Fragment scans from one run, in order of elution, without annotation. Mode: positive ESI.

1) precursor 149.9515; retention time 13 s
68.983 <38.40>,
82.014 <16.80>,
86.993 <100.00>,
87.994 <11.71>,
96.988 <87.65>,
97.989 <10.32>,
105.004 <40.19>,
110.009 <60.11>,
124.994 <19.45>,
128.019 <49.78>

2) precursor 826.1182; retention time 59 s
146.059 <1.56>,
188.070 <25.44>,
189.074 <3.29>,
205.097 <13.16>,
206.100 <1.62>,
540.005 <1.32>,
622.029 <100.00>,
623.032 <15.01>,
624.034 <2.32>

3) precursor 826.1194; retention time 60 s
146.060 <1.33>,
188.070 <27.08>,
189.073 <3.30>,
205.097 <14.43>,
206.099 <1.72>,
540.003 <1.22>,
622.028 <100.00>,
623.030 <15.54>,
624.035 <1.97>

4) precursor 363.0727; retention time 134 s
85.028 <4.90>,
136.040 <10.14>,
164.034 <100.00>,
165.037 <7.72>,
182.045 <11.53>,
203.996 <10.61>,
240.020 <4.61>

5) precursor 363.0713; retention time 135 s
85.027 <4.76>,
136.038 <14.45>,
164.034 <100.00>,
165.036 <14.45>,
169.045 <5.33>,
182.042 <9.35>,
203.998 <12.05>

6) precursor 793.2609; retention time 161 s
97.028 <16.55>,
115.039 <18.59>,
133.049 <27.88>,
211.060 <41.16>,
229.070 <49.29>,
247.081 <10.59>,
265.091 <100.00>,
266.096 <12.59>,
397.135 <11.89>,
529.177 <5.84>

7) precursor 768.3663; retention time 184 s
129.102 <14.99>,
156.079 <5.52>,
161.076 <7.74>,
187.144 <100.00>,
188.144 <11.04>,
215.139 <24.78>,
216.140 <5.41>,
272.162 <19.26>,
729.353 <7.31>,
768.360 <5.68>

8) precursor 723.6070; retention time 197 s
110.071 <69.34>,
130.064 <27.08>,
159.091 <100.00>,
161.037 <21.07>,
182.080 <17.13>,
258.160 <18.08>,
266.123 <18.33>,
364.157 <16.65>,
492.217 <16.61>,
723.609 <23.35>

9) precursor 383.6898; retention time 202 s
129.102 <53.81>,
131.078 <10.68>,
136.075 <100.00>,
137.077 <11.20>,
141.066 <20.62>,
157.098 <22.57>,
165.054 <45.61>,
182.080 <45.39>,
193.097 <13.79>,
198.088 <19.92>

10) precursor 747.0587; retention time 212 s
208.071 <13.51>,
225.098 <100.00>,
226.113 <13.55>,
323.175 <13.81>,
338.182 <53.86>,
339.187 <11.64>,
451.229 <13.55>,
570.287 <42.68>,
571.291 <16.25>,
730.382 <10.39>

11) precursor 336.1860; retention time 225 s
86.095 <47.68>,
120.079 <47.97>,
121.084 <7.87>,
130.996 <4.19>,
131.047 <2.88>,
143.115 <100.00>,
144.115 <8.88>,
166.084 <14.58>

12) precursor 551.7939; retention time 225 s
72.080 <49.02>,
129.099 <100.00>,
133.057 <92.43>,
157.096 <84.28>,
211.152 <75.98>,
228.179 <58.98>,
256.173 <79.54>,
302.143 <45.97>,
398.722 <55.57>,
427.227 <77.39>

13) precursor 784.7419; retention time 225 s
225.093 <100.00>,
233.143 <17.16>,
323.166 <18.09>,
338.176 <71.73>,
339.179 <15.50>,
451.223 <17.58>,
683.361 <48.17>,
684.361 <14.86>,
729.862 <16.65>,
730.363 <16.05>

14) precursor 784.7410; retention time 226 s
225.094 <100.00>,
226.103 <14.04>,
233.144 <19.17>,
323.166 <17.61>,
338.177 <68.99>,
340.191 <13.04>,
451.225 <17.19>,
683.360 <54.15>,
684.363 <22.57>,
729.865 <21.29>

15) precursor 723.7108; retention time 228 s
101.068 <10.52>,
129.099 <9.63>,
147.073 <24.85>,
226.114 <26.76>,
244.124 <100.00>,
354.170 <12.77>,
523.363 <13.61>,
551.357 <33.06>,
552.358 <10.48>,
569.252 <10.76>

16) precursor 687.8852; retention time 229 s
129.100 <17.27>,
226.114 <89.06>,
243.106 <18.66>,
261.111 <21.59>,
341.140 <23.71>,
358.167 <100.00>,
359.171 <27.76>,
523.362 <20.67>,
551.356 <59.86>,
552.362 <21.23>

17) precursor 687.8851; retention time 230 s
110.070 <14.22>,
129.099 <26.07>,
198.119 <28.98>,
226.115 <45.65>,
244.088 <13.94>,
341.142 <23.41>,
358.164 <100.00>,
523.357 <15.19>,
551.359 <36.94>,
552.358 <13.24>

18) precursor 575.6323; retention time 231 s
129.099 <14.45>,
136.073 <78.76>,
165.052 <43.07>,
182.078 <100.00>,
183.082 <9.92>,
193.095 <19.67>,
239.098 <35.13>,
296.120 <11.51>,
508.779 <16.30>,
544.314 <10.44>

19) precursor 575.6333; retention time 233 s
129.100 <21.69>,
136.073 <91.75>,
157.094 <11.52>,
165.053 <46.80>,
182.079 <100.00>,
183.082 <15.00>,
193.095 <12.16>,
239.098 <43.95>,
308.675 <15.50>,
508.778 <12.38>

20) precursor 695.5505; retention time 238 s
110.070 <11.60>,
130.064 <14.53>,
132.079 <19.09>,
145.059 <17.74>,
159.090 <100.00>,
160.093 <13.71>,
170.057 <12.74>,
212.099 <13.76>,
216.111 <13.06>,
343.195 <19.19>

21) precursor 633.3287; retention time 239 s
136.074 <63.33>,
165.053 <31.01>,
182.078 <100.00>,
193.095 <17.26>,
211.152 <24.74>,
239.100 <50.49>,
256.173 <21.45>,
296.119 <23.94>,
557.311 <32.76>,
628.385 <18.15>

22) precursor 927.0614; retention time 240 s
115.085 <23.62>,
120.078 <30.79>,
159.089 <39.40>,
198.122 <22.11>,
226.116 <96.44>,
257.121 <28.15>,
354.173 <100.00>,
482.230 <32.62>,
501.240 <28.37>,
927.061 <49.12>

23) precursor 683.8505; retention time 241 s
136.073 <52.54>,
165.053 <32.64>,
182.079 <100.00>,
193.096 <27.32>,
239.099 <52.49>,
241.127 <27.71>,
258.153 <32.32>,
296.119 <35.60>,
357.219 <27.37>,
658.358 <30.96>

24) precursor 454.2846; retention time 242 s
115.085 <22.63>,
169.131 <27.44>,
198.122 <22.00>,
226.113 <28.64>,
239.148 <100.00>,
256.173 <60.60>,
327.248 <41.50>,
340.182 <27.88>,
355.243 <58.64>,
381.220 <34.28>

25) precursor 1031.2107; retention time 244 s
147.074 <34.25>,
226.114 <25.88>,
257.121 <58.50>,
258.104 <50.39>,
275.131 <73.44>,
438.265 <28.93>,
551.358 <39.33>,
584.333 <100.00>,
585.335 <31.18>,
1017.608 <31.08>

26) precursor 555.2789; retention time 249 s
136.074 <98.29>,
165.052 <52.83>,
182.079 <100.00>,
193.094 <16.36>,
197.126 <12.07>,
217.129 <18.62>,
239.099 <43.43>,
302.146 <31.62>,
373.220 <14.58>,
401.213 <31.42>

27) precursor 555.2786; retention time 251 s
136.073 <95.26>,
137.075 <12.13>,
165.052 <43.24>,
182.078 <100.00>,
193.095 <22.58>,
239.097 <26.15>,
245.124 <13.82>,
302.148 <26.25>,
373.212 <14.78>,
401.212 <29.00>

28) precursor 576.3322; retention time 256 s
70.065 <5.53>,
187.141 <66.70>,
188.144 <5.68>,
197.124 <2.14>,
215.136 <38.79>,
216.138 <5.41>,
263.135 <100.00>,
264.139 <16.60>,
314.203 <3.73>,
362.201 <6.07>

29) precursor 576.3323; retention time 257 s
70.065 <5.26>,
101.070 <2.10>,
187.142 <68.26>,
188.143 <7.03>,
215.136 <37.08>,
216.139 <4.71>,
263.136 <100.00>,
264.137 <10.98>,
314.204 <3.70>,
362.202 <4.19>

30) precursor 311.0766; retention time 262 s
92.048 <10.19>,
108.043 <40.11>,
154.058 <16.14>,
155.067 <9.14>,
156.009 <49.39>,
156.074 <100.00>,
173.055 <10.63>,
218.021 <9.34>,
245.100 <12.68>,
311.077 <18.79>

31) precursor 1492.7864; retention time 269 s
84.043 <8.29>,
101.070 <5.02>,
106.048 <9.17>,
130.063 <16.89>,
132.079 <11.90>,
159.089 <100.00>,
160.092 <11.35>,
187.083 <5.43>,
275.098 <18.16>,
292.124 <20.86>

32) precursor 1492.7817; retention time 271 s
84.043 <7.11>,
101.069 <5.14>,
106.048 <9.74>,
130.063 <17.13>,
132.078 <11.93>,
159.089 <100.00>,
160.092 <11.48>,
187.083 <5.67>,
275.098 <19.52>,
292.125 <19.69>

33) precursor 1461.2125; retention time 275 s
70.065 <8.32>,
90.053 <6.70>,
136.073 <100.00>,
137.077 <8.78>,
159.090 <25.15>,
213.084 <59.96>,
231.094 <15.56>,
284.120 <23.39>,
302.130 <44.95>,
376.146 <6.74>

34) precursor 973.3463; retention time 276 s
101.069 <21.45>,
120.079 <22.38>,
198.121 <26.12>,
226.115 <100.00>,
240.094 <25.34>,
243.140 <21.55>,
257.120 <38.21>,
354.171 <92.97>,
451.222 <18.90>,
482.231 <19.27>

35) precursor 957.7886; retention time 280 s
101.069 <29.83>,
198.121 <28.74>,
226.115 <100.00>,
239.110 <19.53>,
240.095 <30.20>,
257.120 <45.51>,
354.172 <70.85>,
451.224 <28.15>,
685.319 <27.93>,
941.435 <20.52>

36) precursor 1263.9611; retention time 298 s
101.069 <29.22>,
198.120 <21.48>,
226.114 <100.00>,
240.093 <24.91>,
257.120 <31.54>,
323.165 <24.12>,
354.171 <41.75>,
451.222 <47.22>,
551.357 <42.63>,
711.334 <22.86>

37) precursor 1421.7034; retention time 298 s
101.070 <21.64>,
226.114 <100.00>,
240.094 <19.18>,
257.119 <32.10>,
323.165 <23.17>,
354.171 <41.46>,
451.222 <47.90>,
470.231 <21.28>,
551.357 <35.45>,
711.335 <23.39>

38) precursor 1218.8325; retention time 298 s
101.069 <26.27>,
198.120 <20.81>,
226.114 <100.00>,
240.093 <26.15>,
257.120 <31.40>,
323.165 <25.56>,
354.171 <39.11>,
385.176 <19.74>,
451.222 <43.33>,
551.357 <39.87>

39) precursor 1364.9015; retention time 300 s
101.069 <21.83>,
198.120 <19.15>,
226.114 <100.00>,
240.092 <21.57>,
257.119 <32.45>,
323.165 <20.13>,
354.170 <39.14>,
451.222 <47.22>,
551.356 <36.18>,
711.335 <23.03>

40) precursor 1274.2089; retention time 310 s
101.069 <33.96>,
198.120 <26.61>,
226.114 <100.00>,
240.094 <28.83>,
257.119 <38.75>,
339.197 <21.57>,
354.174 <43.02>,
451.221 <28.66>,
551.357 <29.30>,
1274.215 <21.69>

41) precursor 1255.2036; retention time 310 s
101.069 <23.14>,
115.084 <19.93>,
198.121 <23.33>,
226.115 <100.00>,
240.093 <21.26>,
257.119 <33.94>,
354.172 <30.27>,
451.223 <34.23>,
467.254 <18.62>,
551.357 <36.50>

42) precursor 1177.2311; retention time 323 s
198.120 <16.00>,
217.129 <15.15>,
226.114 <78.66>,
243.141 <19.53>,
337.146 <17.72>,
354.171 <100.00>,
355.174 <20.83>,
579.279 <18.16>,
598.289 <27.59>,
951.453 <15.80>

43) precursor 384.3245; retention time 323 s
72.082 <4.82>,
93.069 <4.82>,
95.084 <5.40>,
98.059 <5.44>,
109.098 <5.40>,
231.207 <5.12>,
348.284 <100.00>,
349.287 <33.64>,
365.309 <42.75>,
366.315 <17.04>

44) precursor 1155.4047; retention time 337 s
101.069 <16.30>,
120.079 <16.15>,
198.120 <20.72>,
226.114 <83.40>,
243.141 <18.84>,
337.145 <16.02>,
354.171 <100.00>,
355.174 <18.09>,
579.278 <24.50>,
598.289 <15.33>

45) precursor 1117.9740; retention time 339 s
101.069 <19.47>,
115.085 <19.20>,
198.120 <24.07>,
226.114 <98.73>,
243.140 <20.40>,
337.144 <19.59>,
354.171 <100.00>,
355.174 <19.89>,
579.278 <26.71>,
598.287 <19.86>

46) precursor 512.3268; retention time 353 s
86.096 <3.58>,
104.106 <23.30>,
124.999 <6.09>,
166.061 <2.96>,
184.070 <100.00>,
185.075 <6.43>,
258.107 <3.20>,
311.256 <4.46>,
494.316 <5.84>,
512.327 <26.78>

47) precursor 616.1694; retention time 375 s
498.153 <1.74>,
499.137 <0.86>,
539.989 <2.72>,
555.160 <3.23>,
557.154 <32.54>,
558.008 <1.14>,
558.161 <13.95>,
559.161 <1.73>,
614.172 <9.78>,
616.169 <100.00>

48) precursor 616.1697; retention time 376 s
498.145 <2.80>,
540.002 <1.86>,
555.161 <2.06>,
556.159 <1.02>,
557.156 <40.67>,
558.006 <1.10>,
558.159 <18.33>,
559.166 <3.21>,
614.174 <6.82>,
616.169 <100.00>

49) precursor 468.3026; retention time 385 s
86.095 <4.33>,
104.105 <22.47>,
124.998 <8.97>,
166.061 <2.94>,
184.070 <100.00>,
185.072 <5.56>,
285.238 <5.49>,
450.294 <2.94>,
451.300 <1.70>,
468.301 <14.03>

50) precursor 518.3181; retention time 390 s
86.096 <3.46>,
104.106 <17.13>,
124.998 <6.30>,
166.060 <1.80>,
184.070 <100.00>,
185.074 <6.80>,
258.106 <3.14>,
335.253 <3.22>,
500.306 <4.20>,
518.316 <21.46>

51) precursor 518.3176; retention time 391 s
86.095 <3.96>,
104.105 <21.57>,
124.998 <8.34>,
166.061 <2.36>,
184.071 <100.00>,
185.074 <6.40>,
258.106 <2.97>,
335.253 <2.57>,
500.307 <3.81>,
518.317 <18.09>

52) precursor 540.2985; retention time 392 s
104.106 <40.33>,
146.980 <26.86>,
184.071 <6.46>,
335.256 <15.49>,
368.196 <22.56>,
369.201 <5.89>,
481.228 <100.00>,
482.231 <39.23>,
500.304 <6.57>,
540.295 <14.62>

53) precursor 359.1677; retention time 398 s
130.998 <73.10>,
147.028 <38.92>,
149.010 <38.04>,
156.034 <100.00>,
158.994 <21.30>,
191.021 <20.00>,
228.053 <30.27>,
278.141 <23.39>,
293.051 <39.16>,
337.199 <27.08>

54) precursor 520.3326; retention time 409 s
86.096 <4.12>,
104.105 <20.74>,
124.998 <7.64>,
166.060 <2.58>,
184.070 <100.00>,
185.073 <6.95>,
258.106 <3.18>,
337.269 <3.80>,
502.322 <5.08>,
520.333 <22.19>

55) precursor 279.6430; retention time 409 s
104.105 <58.40>,
112.989 <28.32>,
118.919 <21.39>,
124.998 <24.24>,
136.928 <46.09>,
154.939 <20.28>,
162.944 <49.80>,
180.954 <38.84>,
184.070 <100.00>,
192.953 <17.49>

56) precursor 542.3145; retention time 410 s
86.096 <4.16>,
104.106 <35.89>,
146.979 <17.37>,
184.070 <4.68>,
337.269 <14.18>,
473.190 <4.81>,
483.241 <100.00>,
484.244 <30.22>,
502.321 <8.30>,
542.314 <15.62>

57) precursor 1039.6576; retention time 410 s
104.105 <7.76>,
184.070 <15.48>,
502.322 <4.14>,
503.325 <1.04>,
520.332 <100.00>,
521.335 <26.59>,
522.338 <4.88>,
534.348 <1.15>,
1039.657 <12.87>

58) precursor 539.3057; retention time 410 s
104.105 <40.19>,
146.979 <18.35>,
184.070 <6.15>,
337.199 <5.06>,
337.268 <17.43>,
473.190 <7.34>,
483.241 <100.00>,
484.244 <16.63>,
502.321 <10.94>,
539.304 <7.67>

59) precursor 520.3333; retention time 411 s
86.096 <4.09>,
104.106 <21.64>,
124.998 <7.76>,
166.060 <2.61>,
184.071 <100.00>,
185.074 <6.66>,
258.106 <2.88>,
337.269 <3.41>,
502.322 <4.23>,
520.333 <18.46>

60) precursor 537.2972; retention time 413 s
104.107 <2.95>,
184.069 <13.56>,
337.268 <5.56>,
338.275 <2.98>,
471.160 <5.15>,
473.187 <9.02>,
474.192 <4.34>,
483.244 <6.17>,
520.337 <3.63>,
537.297 <100.00>

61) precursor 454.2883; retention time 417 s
98.983 <2.49>,
123.118 <1.95>,
155.009 <4.23>,
173.018 <3.05>,
257.248 <1.97>,
282.276 <13.81>,
283.279 <3.21>,
313.270 <100.00>,
314.273 <22.80>,
315.279 <2.55>

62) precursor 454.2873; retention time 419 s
98.983 <2.63>,
109.100 <2.45>,
155.009 <4.05>,
216.060 <2.16>,
239.236 <3.30>,
282.276 <16.66>,
283.280 <3.47>,
313.270 <100.00>,
314.274 <27.56>,
315.274 <1.90>

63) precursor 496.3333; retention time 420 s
86.096 <3.70>,
104.106 <19.60>,
124.998 <7.11>,
166.060 <2.27>,
184.071 <100.00>,
185.074 <6.87>,
258.106 <3.02>,
313.270 <5.65>,
478.323 <4.93>,
496.333 <21.58>

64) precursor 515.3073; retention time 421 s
86.095 <4.94>,
104.106 <35.52>,
146.979 <16.13>,
184.071 <5.22>,
313.269 <22.78>,
314.273 <4.32>,
459.242 <100.00>,
460.246 <12.94>,
478.323 <10.44>,
515.308 <5.66>

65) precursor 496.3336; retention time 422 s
86.096 <4.71>,
104.106 <21.29>,
124.998 <8.26>,
166.060 <2.67>,
184.071 <100.00>,
185.074 <6.73>,
258.106 <3.10>,
313.270 <5.49>,
478.323 <4.06>,
496.333 <17.77>

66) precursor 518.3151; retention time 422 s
86.096 <4.43>,
104.106 <38.65>,
146.979 <18.01>,
184.070 <9.34>,
313.269 <21.92>,
314.273 <4.93>,
459.242 <100.00>,
460.246 <24.29>,
478.323 <8.83>,
518.315 <12.38>

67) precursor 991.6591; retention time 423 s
104.105 <9.33>,
184.070 <17.42>,
478.323 <4.37>,
479.328 <1.11>,
496.333 <100.00>,
497.336 <24.77>,
498.340 <4.17>,
510.348 <1.33>,
599.431 <1.12>,
991.658 <10.47>

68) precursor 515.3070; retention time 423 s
86.095 <5.92>,
104.106 <35.60>,
146.979 <15.86>,
184.071 <8.11>,
313.269 <23.14>,
459.242 <100.00>,
460.246 <12.59>,
478.322 <8.22>,
485.770 <4.22>,
515.306 <5.28>

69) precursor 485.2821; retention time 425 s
95.084 <2.05>,
98.983 <6.81>,
155.008 <11.72>,
173.019 <5.12>,
239.234 <3.76>,
247.056 <1.91>,
257.244 <1.95>,
313.270 <100.00>,
314.273 <26.56>,
315.277 <2.88>

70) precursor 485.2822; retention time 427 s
95.085 <2.27>,
98.983 <7.01>,
155.008 <12.57>,
173.019 <5.48>,
239.232 <2.83>,
257.245 <2.53>,
313.270 <100.00>,
314.273 <22.29>,
315.277 <2.33>,
483.242 <4.93>

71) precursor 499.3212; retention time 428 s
86.095 <4.53>,
104.105 <24.16>,
124.999 <11.15>,
164.960 <6.54>,
184.071 <100.00>,
185.075 <8.37>,
313.270 <7.59>,
317.176 <7.75>,
496.335 <18.09>,
497.338 <4.73>

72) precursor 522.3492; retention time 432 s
86.096 <4.53>,
104.106 <22.38>,
124.998 <7.01>,
166.060 <2.12>,
184.071 <100.00>,
185.074 <5.88>,
258.107 <3.01>,
339.285 <4.34>,
504.339 <4.33>,
522.349 <19.97>

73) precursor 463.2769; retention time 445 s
95.084 <8.45>,
98.983 <7.12>,
109.099 <4.89>,
127.014 <13.02>,
155.009 <9.70>,
183.039 <7.15>,
201.050 <5.26>,
263.234 <5.26>,
337.270 <100.00>,
338.273 <24.51>

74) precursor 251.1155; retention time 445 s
118.918 <43.82>,
136.929 <100.00>,
154.940 <44.56>,
164.961 <34.67>,
172.952 <12.20>,
182.970 <22.51>,
192.954 <5.11>,
200.980 <10.73>,
210.962 <6.35>,
228.975 <5.11>

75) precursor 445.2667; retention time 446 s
95.084 <3.52>,
98.983 <34.64>,
136.998 <3.35>,
147.113 <3.23>,
155.009 <100.00>,
183.039 <66.16>,
184.042 <5.18>,
299.254 <3.95>

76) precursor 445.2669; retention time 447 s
95.085 <3.30>,
98.983 <31.84>,
109.101 <1.67>,
127.014 <1.93>,
155.008 <100.00>,
156.011 <3.67>,
183.039 <55.03>,
184.041 <4.55>,
245.225 <1.74>,
263.234 <2.39>

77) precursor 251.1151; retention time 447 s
81.070 <4.72>,
118.918 <28.34>,
136.929 <100.00>,
154.939 <50.59>,
164.961 <21.42>,
172.950 <19.64>,
182.971 <26.90>,
192.955 <7.72>,
200.982 <13.43>,
210.962 <4.61>

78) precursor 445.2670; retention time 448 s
81.069 <1.95>,
95.085 <1.86>,
98.983 <29.91>,
119.086 <1.33>,
127.015 <1.99>,
155.008 <100.00>,
156.012 <2.34>,
157.013 <1.66>,
183.039 <53.56>,
184.044 <3.97>

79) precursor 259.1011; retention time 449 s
146.974 <7.98>,
152.902 <17.52>,
162.897 <7.85>,
169.915 <8.56>,
170.911 <100.00>,
180.908 <70.80>,
186.926 <10.45>,
188.921 <77.25>,
198.941 <12.59>,
226.938 <24.99>

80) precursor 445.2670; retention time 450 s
95.082 <1.33>,
98.983 <24.00>,
109.098 <1.34>,
127.016 <1.08>,
147.116 <1.31>,
155.008 <100.00>,
156.012 <5.16>,
183.039 <57.62>,
184.043 <5.15>,
263.234 <1.37>

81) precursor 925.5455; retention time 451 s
127.013 <5.35>,
155.008 <8.26>,
183.040 <63.96>,
184.043 <3.90>,
201.050 <15.44>,
263.235 <5.88>,
337.270 <100.00>,
338.273 <20.81>,
445.267 <9.46>,
446.271 <3.73>

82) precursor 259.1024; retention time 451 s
152.900 <12.79>,
162.896 <11.12>,
168.914 <9.31>,
169.913 <10.28>,
170.913 <100.00>,
180.908 <59.42>,
188.922 <52.49>,
198.943 <9.44>,
216.954 <11.31>,
226.939 <18.68>

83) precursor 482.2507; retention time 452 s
109.099 <11.29>,
127.014 <18.85>,
148.995 <47.83>,
155.010 <26.71>,
183.039 <33.81>,
223.031 <22.14>,
337.270 <100.00>,
338.273 <18.47>,
377.265 <32.42>,
467.247 <11.46>

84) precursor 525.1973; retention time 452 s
184.071 <100.00>,
185.074 <7.43>,
297.159 <18.90>,
299.159 <6.73>,
325.155 <18.20>,
327.153 <7.53>,
337.270 <7.01>,
343.164 <34.77>,
344.167 <6.79>,
345.164 <10.44>

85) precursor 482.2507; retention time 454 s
127.015 <9.12>,
148.995 <56.10>,
155.008 <21.13>,
183.040 <24.96>,
201.049 <9.28>,
223.032 <18.24>,
337.270 <100.00>,
338.270 <20.15>,
377.261 <26.98>,
439.216 <9.50>

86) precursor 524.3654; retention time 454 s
184.071 <62.30>,
262.968 <15.19>,
297.161 <62.01>,
299.159 <21.97>,
325.153 <65.38>,
327.153 <19.04>,
343.164 <100.00>,
344.164 <18.73>,
345.165 <27.83>,
399.191 <16.32>

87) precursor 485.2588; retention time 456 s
148.995 <28.56>,
176.990 <3.66>,
223.029 <8.70>,
313.261 <2.72>,
337.271 <19.03>,
338.276 <6.16>,
341.303 <3.12>,
377.262 <10.00>,
439.216 <7.31>,
485.259 <100.00>

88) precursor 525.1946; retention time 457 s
104.105 <11.82>,
184.071 <100.00>,
185.076 <12.93>,
297.159 <44.21>,
299.154 <11.24>,
325.156 <38.77>,
327.150 <17.02>,
343.164 <59.81>,
344.167 <14.28>,
345.163 <34.81>

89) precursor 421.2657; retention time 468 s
98.983 <37.96>,
155.009 <100.00>,
156.009 <2.30>,
183.039 <49.17>,
184.043 <2.41>

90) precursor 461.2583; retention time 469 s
127.013 <9.71>,
148.995 <41.80>,
155.007 <10.90>,
183.041 <11.76>,
223.033 <9.39>,
313.269 <42.80>,
314.270 <8.58>,
337.271 <25.27>,
353.262 <9.56>,
461.259 <100.00>

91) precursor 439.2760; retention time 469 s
95.085 <2.07>,
98.984 <23.62>,
127.014 <17.08>,
155.008 <41.77>,
183.040 <33.35>,
201.050 <7.50>,
239.233 <2.76>,
257.245 <5.00>,
313.270 <100.00>,
314.273 <21.02>

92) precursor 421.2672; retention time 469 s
95.087 <2.11>,
98.984 <31.23>,
125.000 <2.02>,
127.012 <1.61>,
136.997 <1.97>,
155.008 <100.00>,
156.013 <4.47>,
183.039 <59.52>,
184.044 <1.04>

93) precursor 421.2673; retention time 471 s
98.984 <34.81>,
109.099 <1.48>,
127.014 <1.19>,
155.008 <100.00>,
156.013 <3.52>,
183.040 <51.46>,
184.043 <1.80>

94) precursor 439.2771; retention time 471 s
95.085 <2.65>,
98.984 <24.83>,
127.014 <20.63>,
155.008 <51.37>,
183.040 <36.40>,
201.049 <8.59>,
239.233 <2.93>,
313.270 <100.00>,
314.274 <23.25>,
315.278 <2.61>

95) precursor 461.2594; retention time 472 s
127.014 <5.59>,
148.996 <32.32>,
155.008 <7.66>,
183.040 <8.49>,
223.032 <10.54>,
313.271 <38.31>,
314.275 <10.68>,
337.271 <9.74>,
353.263 <10.02>,
461.259 <100.00>

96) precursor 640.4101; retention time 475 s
186.147 <20.02>,
196.131 <100.00>,
197.134 <13.45>,
214.142 <75.34>,
215.145 <9.42>,
314.193 <42.16>,
427.277 <23.41>,
527.328 <27.00>,
528.331 <10.90>,
640.410 <11.36>

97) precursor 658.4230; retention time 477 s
86.096 <13.71>,
196.131 <100.00>,
214.140 <34.28>,
215.147 <18.63>,
314.192 <39.36>,
427.275 <18.18>,
483.247 <14.76>,
527.327 <34.72>,
549.315 <50.39>,
640.407 <20.42>

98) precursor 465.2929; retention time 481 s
98.983 <23.14>,
107.083 <5.18>,
127.014 <28.17>,
135.115 <5.94>,
155.010 <40.50>,
183.039 <53.76>,
201.052 <8.13>,
337.270 <15.95>,
339.286 <100.00>,
340.289 <21.25>

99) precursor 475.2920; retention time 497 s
251.044 <100.00>,
252.047 <12.00>,
299.062 <2.84>,
307.106 <92.29>,
308.110 <12.99>,
363.169 <73.00>,
364.172 <20.06>,
419.233 <7.06>

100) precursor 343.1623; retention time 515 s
145.007 <6.01>,
159.021 <9.86>,
187.052 <6.07>,
241.097 <6.82>,
297.161 <100.00>,
298.164 <14.34>,
299.159 <34.74>,
325.156 <33.50>,
327.155 <11.99>,
343.167 <21.62>

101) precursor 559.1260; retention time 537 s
223.063 <7.32>,
225.047 <3.96>,
226.040 <3.83>,
287.002 <4.94>,
357.068 <3.92>,
559.126 <100.00>

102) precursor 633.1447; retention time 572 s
207.030 <4.08>,
223.065 <6.12>,
224.065 <3.55>,
225.060 <3.79>,
268.994 <3.79>,
299.060 <4.13>,
355.066 <5.42>,
356.070 <4.35>,
357.065 <8.94>,
633.146 <100.00>

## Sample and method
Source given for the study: food metagenome
Instrument: maXis
Study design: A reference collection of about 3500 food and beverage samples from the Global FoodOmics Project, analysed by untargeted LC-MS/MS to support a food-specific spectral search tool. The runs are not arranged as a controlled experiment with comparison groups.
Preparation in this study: Ethanol extraction of food and beverage samples; C18 reversed-phase UHPLC; Bruker maXis Impact Q-TOF; positive polarity LC-MS/MS with ramped collision energies.
Run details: material: food and beverage; extract: ethanol; method: C18 RP-UHPLC, Bruker maXis Impact Q-TOF, positive mode LC-MS/MS
Data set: Global Foodomics dataset 3500
